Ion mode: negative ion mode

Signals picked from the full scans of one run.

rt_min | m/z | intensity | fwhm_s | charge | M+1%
18.71 | 262.863 | 2.3e1 | 6 | - | -
18.71 | 307.868 | 1.6e1 | 11 | - | -
18.71 | 100.941 | 1.4e1 | 4 | - | -
18.71 | 118.998 | 1.1e1 | 9 | - | -
18.71 | 151.926 | 5.1e0 | 4 | - | -
18.72 | 173.870 | 3.2e1 | 3 | - | -
18.72 | 219.883 | 6.1e0 | 6 | - | -
18.73 | 134.990 | 1.4e1 | 7 | - | -
18.75 | 453.788 | 6.7e0 | 3 | - | -
18.77 | 164.904 | 9.1e0 | 3 | - | -
18.77 | 615.711 | 6.1e0 | 5 | - | -
18.77 | 158.896 | 7.1e0 | 4 | - | -
18.79 | 152.901 | 1.4e1 | 5 | - | -
18.79 | 541.689 | 6.1e0 | 6 | - | -
18.80 | 262.858 | 1.7e1 | 3 | - | -
18.80 | 130.889 | 5.4e0 | 7 | - | -
18.81 | 206.973 | 2.1e1 | 5 | - | -
18.81 | 134.989 | 1.9e1 | 4 | - | -
18.81 | 218.874 | 1.5e1 | 2 | - | -
18.82 | 173.874 | 3.6e1 | 22 | - | -
18.82 | 190.933 | 2.9e1 | 13 | - | -
18.82 | 171.874 | 8.1e0 | 4 | - | -
18.82 | 105.941 | 7.9e0 | 7 | - | -
18.82 | 656.661 | 5.1e0 | 2 | - | -
18.83 | 151.929 | 6.1e0 | 6 | - | -
18.84 | 162.898 | 1.7e1 | 4 | - | -
18.84 | 420.795 | 6.1e0 | 4 | - | -
18.85 | 117.936 | 7.1e0 | 8 | - | -
18.85 | 270.856 | 5.4e0 | 5 | - | -
18.86 | 116.932 | 1.4e1 | 4 | - | -
18.86 | 150.920 | 8.1e0 | 8 | - | -
18.87 | 162.988 | 1.8e1 | 10 | - | -
18.88 | 469.796 | 9.0e0 | 4 | - | -
18.88 | 294.827 | 8.0e0 | 4 | - | -
18.89 | 190.882 | 9.1e0 | 2 | - | -
18.89 | 156.895 | 8.4e0 | 4 | - | -
18.90 | 146.899 | 8.5e0 | 4 | - | -
18.90 | 101.945 | 8.0e0 | 7 | - | -
18.91 | 134.993 | 1.7e1 | 5 | - | -
18.93 | 206.918 | 8.1e0 | 3 | - | -
18.94 | 206.977 | 2.3e1 | 5 | - | -
18.95 | 137.014 | 4.6e1 | 11 | - | -
18.95 | 162.898 | 1.3e1 | 5 | - | -
18.96 | 103.924 | 1.5e1 | 4 | - | -
18.96 | 178.984 | 1.5e1 | 12 | - | -
18.96 | 218.876 | 1.5e1 | 11 | - | -
18.96 | 190.886 | 6.3e0 | 4 | - | -
18.96 | 467.785 | 5.1e0 | 5 | - | -
18.97 | 262.861 | 1.8e1 | 10 | - | -
18.97 | 150.915 | 7.6e0 | 5 | - | -
18.97 | 586.701 | 5.1e0 | 4 | - | -
18.98 | 159.899 | 1.1e1 | 10 | - | -
18.99 | 206.921 | 5.1e0 | 4 | - | -
18.99 | 134.990 | 1.5e1 | 5 | - | -
18.99 | 453.788 | 9.4e0 | 3 | - | -
19.01 | 183.016 | 2.2e1 | 3 | - | -
19.01 | 105.939 | 6.1e0 | 4 | - | -
19.02 | 206.974 | 3.0e1 | 2 | - | -
19.02 | 307.859 | 1.6e1 | 4 | - | -
19.03 | 128.934 | 5.1e0 | 4 | - | -
19.04 | 190.930 | 2.5e1 | 7 | - | -
19.04 | 174.882 | 1.4e1 | 3 | - | -
19.04 | 160.894 | 1.2e1 | 6 | - | -
19.04 | 162.985 | 1.4e1 | 11 | - | -
19.06 | 178.847 | 5.1e0 | 2 | - | -
19.07 | 101.943 | 7.0e0 | 5 | - | -
19.08 | 469.779 | 1.6e1 | 4 | - | -
19.08 | 101.947 | 8.3e0 | 3 | - | -
19.09 | 105.942 | 6.1e0 | 3 | - | -
19.10 | 146.938 | 2.1e1 | 5 | - | -
19.10 | 352.857 | 1.7e1 | 3 | - | -
19.10 | 235.931 | 6.1e0 | 3 | - | -
19.11 | 100.938 | 6.1e0 | 4 | - | -
19.11 | 115.924 | 6.1e0 | 5 | - | -
19.15 | 469.772 | 1.3e1 | 6 | - | -
19.15 | 156.900 | 1.1e1 | 5 | - | -
19.15 | 178.855 | 9.1e0 | 4 | - | -
19.15 | 129.883 | 6.1e0 | 8 | - | -
19.15 | 112.990 | 5.1e0 | 5 | - | -
19.15 | 190.932 | 2.3e1 | 6 | - | -
19.15 | 134.988 | 1.4e1 | 5 | - | -
19.16 | 117.936 | 6.1e0 | 9 | - | -
19.16 | 148.902 | 5.1e0 | 5 | - | -
19.16 | 101.938 | 5.1e0 | 4 | - | -
19.17 | 134.992 | 1.5e1 | 17 | - | -
19.18 | 118.994 | 7.6e0 | 6 | - | -
19.18 | 164.904 | 6.7e0 | 3 | - | -
19.19 | 146.942 | 2.3e1 | 5 | - | -
19.19 | 148.918 | 6.6e0 | 3 | - | -
19.19 | 117.936 | 6.1e0 | 9 | - | -
19.20 | 173.878 | 2.1e1 | 7 | - | -
19.20 | 263.871 | 1.7e1 | 7 | - | -
19.23 | 136.909 | 6.1e0 | 3 | - | -
19.25 | 218.870 | 1.9e1 | 5 | - | -
19.26 | 103.923 | 1.7e1 | 12 | - | -
19.26 | 105.938 | 7.1e0 | 5 | - | -
19.28 | 130.886 | 4.9e0 | 5 | - | -
19.29 | 134.990 | 1.6e1 | 8 | - | -
19.29 | 164.899 | 1.1e1 | 4 | - | -
19.31 | 161.893 | 9.1e0 | 5 | - | -
19.31 | 136.914 | 6.1e0 | 3 | - | -
19.31 | 180.898 | 6.1e0 | 2 | - | -
19.31 | 270.874 | 5.1e0 | 3 | - | -
19.32 | 135.901 | 5.1e0 | 5 | - | -
19.34 | 146.889 | 7.9e0 | 2 | - | -
19.35 | 206.976 | 1.6e1 | 4 | - | -
19.36 | 307.863 | 9.1e0 | 5 | - | -
19.36 | 542.724 | 5.1e0 | 4 | - | -
19.37 | 469.776 | 1.1e1 | 5 | - | -
19.37 | 118.999 | 1.0e1 | 3 | - | -
19.37 | 152.899 | 7.1e0 | 5 | - | -
19.39 | 173.879 | 1.7e1 | 8 | - | -
19.40 | 161.898 | 7.1e0 | 5 | - | -
19.42 | 178.981 | 1.2e1 | 3 | - | -
19.43 | 174.880 | 9.4e0 | 3 | - | -
19.43 | 142.902 | 7.1e0 | 5 | - | -
19.43 | 100.937 | 5.1e0 | 5 | - | -
